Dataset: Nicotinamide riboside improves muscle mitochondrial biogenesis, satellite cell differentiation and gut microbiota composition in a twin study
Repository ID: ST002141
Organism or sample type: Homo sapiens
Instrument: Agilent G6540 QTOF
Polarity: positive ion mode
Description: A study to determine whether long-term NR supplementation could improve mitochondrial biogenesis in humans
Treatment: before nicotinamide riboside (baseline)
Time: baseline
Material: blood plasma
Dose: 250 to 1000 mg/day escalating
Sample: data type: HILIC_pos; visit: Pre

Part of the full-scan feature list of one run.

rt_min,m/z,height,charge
11.72,300.203,7.1e2,-
11.73,90.935,9.2e2,-
11.73,334.307,6.1e2,-
11.73,528.429,5.5e2,-
11.73,226.125,5.3e2,-
11.73,92.933,4.9e2,-
11.73,153.138,4.9e2,-
11.73,283.280,4.8e2,-
11.73,185.164,4.0e2,-
11.73,211.170,3.9e2,-
11.73,196.127,3.9e2,-
11.73,341.134,3.8e2,-
11.74,498.401,5.2e2,-
11.74,210.156,4.5e2,-
11.74,572.460,3.8e2,-
11.74,197.128,3.8e2,-
11.75,218.079,6.7e2,-
11.75,230.174,5.7e2,-
11.75,290.283,5.4e2,-
11.75,280.239,4.8e2,-
11.75,349.293,4.6e2,-
11.75,340.285,4.2e2,-
11.76,711.211,4.0e2,-
11.77,107.070,6.7e2,-
11.77,283.177,6.4e2,-
11.77,454.376,6.0e2,-
11.77,143.154,4.5e2,-
11.77,74.096,4.2e2,-
11.78,394.165,8.4e2,-
11.78,213.196,6.8e2,-
11.78,396.354,5.6e2,-
11.78,225.194,5.2e2,-
11.78,126.109,5.1e2,-
11.78,138.099,5.0e2,-
11.78,238.186,4.4e2,-
11.78,172.097,4.1e2,-
11.78,180.103,3.8e2,-
11.79,153.102,4.6e2,-
11.79,294.214,4.3e2,-
11.80,226.180,1.7e3,-
11.80,322.285,1.2e3,-
11.80,209.160,6.2e2,-
11.80,200.164,5.9e2,-
11.80,306.282,4.1e2,-
11.81,243.135,8.1e2,-
11.81,64.016,8.1e2,-
11.81,300.203,5.4e2,-
11.81,131.081,5.0e2,-
11.81,295.227,3.9e2,-
11.81,169.133,3.8e2,-
11.82,227.169,1.8e3,-
11.82,245.196,6.4e2,-
11.83,197.128,7.6e2,-
11.83,547.400,5.8e2,-
11.83,312.159,3.8e2,-
11.84,318.315,6.6e2,-
11.85,89.060,4.5e2,-
11.86,385.351,8.1e2,-
11.86,676.680,6.8e2,-
11.86,484.401,5.8e2,-
11.86,218.077,5.7e2,-
11.86,453.346,5.2e2,-
11.86,244.263,5.2e2,-
11.87,227.172,1.9e3,-
11.87,224.128,7.6e2,-
11.87,193.145,6.8e2,-
11.87,364.307,5.4e2,-
11.87,454.369,4.3e2,-
11.87,152.100,4.0e2,-
11.88,440.382,7.9e2,-
11.88,347.314,7.9e2,-
11.88,112.039,4.5e2,-
11.88,251.183,4.4e2,-
11.88,149.072,4.0e2,-
11.88,356.077,3.8e2,-
11.89,155.117,5.6e2,-
11.89,279.160,5.4e2,-
11.89,708.511,4.7e2,-
11.89,341.358,4.1e2,-
11.89,305.267,3.8e2,-
11.91,452.357,6.2e2,-
11.91,150.075,4.9e2,-
11.91,110.059,4.9e2,-
11.91,746.562,4.7e2,-
11.91,267.172,4.1e2,-
11.91,542.431,3.9e2,-
11.93,406.202,5.4e2,-
11.93,369.346,4.3e2,-
11.94,422.350,7.0e2,-
11.94,354.336,6.7e2,-
11.94,688.517,5.2e2,-
11.94,121.088,4.8e2,-
11.94,328.210,4.6e2,-
11.94,392.345,4.5e2,-
11.94,335.278,3.9e2,-
11.95,344.226,5.6e2,-
11.95,312.163,5.6e2,-
11.95,124.039,5.3e2,-
11.95,206.190,4.7e2,-
11.95,223.218,4.6e2,-
11.96,169.087,5.7e2,-
11.96,251.154,5.0e2,-
11.97,209.162,6.8e2,-
11.97,128.107,5.6e2,-
11.97,408.332,5.1e2,-
11.97,352.319,4.9e2,-
11.97,256.227,4.5e2,-
11.98,258.208,5.3e2,-
11.98,520.337,5.2e2,-
11.98,133.084,4.2e2,-
11.99,297.241,5.1e2,-
11.99,208.135,5.0e2,-
11.99,228.231,4.9e2,-
11.99,396.352,4.5e2,-
12.00,227.171,1.6e3,-
12.00,365.344,7.0e2,-
12.00,372.347,6.4e2,-
12.00,225.194,5.3e2,-
12.00,703.536,4.0e2,-
12.00,147.055,3.8e2,-
12.01,440.381,7.7e2,-
12.01,172.096,5.0e2,-
12.01,392.340,3.8e2,-
12.02,223.215,4.0e2,-
12.03,385.348,8.4e2,-
12.03,127.086,5.1e2,-
12.03,184.144,4.6e2,-
12.03,716.551,4.5e2,-
12.03,183.101,4.4e2,-
12.03,262.251,4.4e2,-
12.03,202.181,4.4e2,-
12.03,152.100,3.9e2,-
12.03,359.094,3.8e2,-
12.04,252.204,5.9e2,-
12.04,230.176,5.6e2,-
12.04,484.400,4.9e2,-
12.04,317.322,3.8e2,-
12.04,356.315,3.8e2,-
12.05,289.292,8.5e2,-
12.05,337.323,7.8e2,-
12.05,645.498,4.1e2,-
12.05,406.202,3.8e2,-
12.06,257.223,8.8e2,-
12.06,422.354,6.6e2,-
12.06,498.399,4.9e2,-
12.06,572.454,3.9e2,-
12.06,343.296,3.8e2,-
12.07,325.203,1.0e3,-
12.07,496.339,6.8e2,-
12.08,199.179,5.0e2,-
12.08,288.254,4.9e2,-
12.08,181.169,4.4e2,-
12.09,200.164,5.1e2,-
12.09,208.170,5.1e2,-
12.09,313.330,5.0e2,-
12.09,311.186,4.7e2,-
12.10,145.076,7.7e2,-
12.10,243.207,7.4e2,-
12.10,290.284,6.7e2,-
12.10,319.287,5.9e2,-
12.10,74.096,4.9e2,-
12.10,746.567,4.6e2,-
12.11,256.264,6.6e2,-
12.11,167.155,6.4e2,-
12.11,382.336,5.9e2,-
12.11,364.143,5.8e2,-
12.11,296.255,5.7e2,-
12.11,193.157,4.1e2,-
12.12,245.194,9.4e2,-
12.12,209.161,6.3e2,-
12.12,272.257,5.0e2,-
12.12,128.109,4.3e2,-
12.13,195.148,1.2e3,-
12.13,306.277,5.5e2,-
12.14,364.306,8.0e2,-
12.14,352.322,6.5e2,-
12.14,115.086,4.4e2,-
12.14,319.281,4.4e2,-
12.15,197.127,4.7e2,-
12.15,484.407,4.7e2,-
12.16,114.091,1.1e3,-
12.16,239.082,1.1e3,-
12.16,408.331,8.5e2,-
12.16,138.101,5.4e2,-
12.16,498.423,5.1e2,-
12.16,268.226,4.9e2,-
12.16,508.544,4.3e2,-
12.17,294.207,5.4e2,-
12.17,152.115,5.1e2,-
12.17,107.070,4.4e2,-
12.17,182.985,4.0e2,-
12.18,157.170,6.7e2,-
12.18,213.142,6.6e2,-
12.18,172.169,4.9e2,-
12.18,121.088,4.8e2,-
12.18,165.111,4.8e2,-
12.18,225.125,4.8e2,-
12.18,392.289,4.3e2,-
12.18,367.374,4.1e2,-
12.19,243.210,7.5e2,-
